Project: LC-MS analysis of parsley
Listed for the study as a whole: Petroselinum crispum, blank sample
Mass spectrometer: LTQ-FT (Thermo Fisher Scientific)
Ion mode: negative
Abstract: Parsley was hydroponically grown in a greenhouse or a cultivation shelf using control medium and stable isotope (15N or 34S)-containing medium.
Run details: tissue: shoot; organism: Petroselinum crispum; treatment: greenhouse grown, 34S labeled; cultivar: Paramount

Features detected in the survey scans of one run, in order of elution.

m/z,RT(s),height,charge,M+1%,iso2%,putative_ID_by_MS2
611.1633,2424,2.7e4,-,-,-,
497.2238,2443,1.5e5,-,-,-,
569.2088,2443,1.3e5,1,23,-,
525.2203,2443,7.8e4,-,-,-,
681.2977,2443,4.0e4,-,-,-,
781.1473,2461,1.2e6,-,-,-,
509.2241,2461,8.4e5,1,24,-,C22H37O13-
463.2189,2461,6.5e5,1,24,-,C21H35O11-
433.2083,2461,3.9e5,1,22,-,
583.2034,2461,2.8e5,-,-,-,
361.1505,2461,2.7e5,-,-,-,C16H25O9-
387.2030,2461,1.4e5,-,-,-,
341.1239,2461,6.3e4,-,-,-,
607.1888,2461,3.8e4,-,-,-,
679.2820,2461,3.6e4,-,-,-,
179.0563,2461,1.8e4,-,-,-,
475.2150,2461,1.2e4,-,-,-,
487.1471,2478,6.3e4,-,-,-,
711.3464,2478,4.5e4,-,-,-,
367.1039,2497,4.7e5,-,-,-,
713.3593,2497,4.1e4,-,-,-,
507.2082,2514,1.4e6,1,24,-,
461.2020,2514,7.6e5,-,-,-,
589.1777,2514,3.7e5,-,-,-,
439.1823,2514,3.3e5,-,-,-,C18H31O12-
415.1613,2514,2.8e5,-,-,-,
969.4182,2514,1.1e5,-,-,-,
879.3892,2514,7.8e4,-,-,-,
971.4373,2514,6.1e4,-,-,-,
607.2614,2514,5.4e4,-,-,-,
504.1519,2514,5.2e4,-,-,-,
853.3764,2514,3.9e4,-,-,-,
539.2342,2514,2.7e4,-,-,-,
311.0990,2514,1.4e4,-,-,-,
221.0667,2514,1.3e4,-,-,-,
371.0984,2532,6.3e5,-,-,-,C16H19O10-
391.1611,2532,6.1e5,1,19,-,
345.1558,2532,4.4e5,1,18,-,C16H25O8-
393.1779,2532,1.4e5,-,-,-,
565.2506,2532,8.2e4,-,-,-,
